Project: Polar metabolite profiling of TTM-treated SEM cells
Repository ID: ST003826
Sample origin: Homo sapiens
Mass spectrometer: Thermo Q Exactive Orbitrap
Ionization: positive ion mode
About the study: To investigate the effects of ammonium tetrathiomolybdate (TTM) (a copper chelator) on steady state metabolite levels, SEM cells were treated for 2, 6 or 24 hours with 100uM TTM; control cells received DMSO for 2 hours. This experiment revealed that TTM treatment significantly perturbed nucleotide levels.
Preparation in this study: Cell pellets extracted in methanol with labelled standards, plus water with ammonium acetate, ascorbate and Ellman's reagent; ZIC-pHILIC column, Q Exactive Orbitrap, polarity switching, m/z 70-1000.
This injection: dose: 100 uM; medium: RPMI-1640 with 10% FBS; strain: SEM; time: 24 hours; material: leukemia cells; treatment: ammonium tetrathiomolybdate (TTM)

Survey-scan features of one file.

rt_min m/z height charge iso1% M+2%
19.24 210.090 7.7e4 - - -
19.26 202.181 5.2e5 - - -
19.26 160.181 2.6e5 - - -
19.26 125.071 2.5e5 - - -
19.26 119.090 1.2e5 - - -
19.26 752.725 8.3e4 - - -
19.26 480.794 8.1e4 - - -
19.26 142.050 7.8e4 - - -
19.26 128.144 7.7e4 - - -
19.28 186.197 4.2e5 1 15 -
19.28 184.061 1.4e5 - - -
19.28 178.123 1.3e5 - - -
19.28 153.092 8.3e4 - - -
19.30 252.049 1.1e5 - - -
19.48 155.107 1.5e5 - - -
19.50 190.050 1.2e5 - - -
19.50 149.118 9.1e4 - - -
19.52 279.160 2.0e5 - - -
19.52 102.092 8.3e4 - - -
19.52 461.360 7.3e4 - - -
19.58 239.149 1.7e5 - - -
19.62 170.118 1.3e5 - - -
19.62 163.076 1.1e5 - - -
19.62 193.144 1.0e5 - - -
19.64 154.045 2.7e5 - - -
19.64 190.108 1.2e5 - - -
19.64 210.101 1.1e5 - - -
19.64 173.118 8.1e4 - - -
19.66 151.097 1.8e5 - - -
19.66 171.186 1.2e5 - - -
19.76 202.918 8.9e4 - - -
19.76 242.911 7.7e4 - - -
19.80 313.177 7.6e4 - - -
19.82 214.092 2.9e5 - - -
19.82 292.909 8.8e4 - - -
19.84 195.088 1.0e5 - - -
19.86 154.123 9.5e4 - - -
19.88 276.197 1.3e5 - - -
19.88 86.060 8.1e4 - - -
19.88 341.219 7.9e4 - - -
19.88 119.040 7.3e4 - - -
19.90 195.124 4.0e5 - - -
19.90 251.186 3.0e5 1 15 -
19.90 180.087 2.1e5 - - -
19.90 304.249 9.7e4 - - -
19.92 270.149 4.0e5 - - -
19.92 296.927 9.7e4 - - -
19.92 244.191 9.0e4 - - -
19.92 97.992 8.4e4 - - -
19.94 194.085 1.8e5 - - -
19.94 241.155 1.4e5 - - -
19.94 441.273 1.1e5 - - -
19.94 237.170 1.0e5 - - -
19.94 343.146 8.9e4 - - -
19.94 436.344 8.6e4 - - -
19.94 308.884 7.9e4 - - -
19.96 194.118 5.1e5 - - -
19.98 104.071 3.0e5 - - -
19.98 186.945 1.7e5 - - -
19.98 118.123 1.3e5 - - -
19.98 226.937 1.2e5 - - -
19.98 240.143 8.6e4 - - -
19.98 374.856 7.5e4 - - -
19.98 212.129 7.3e4 - - -
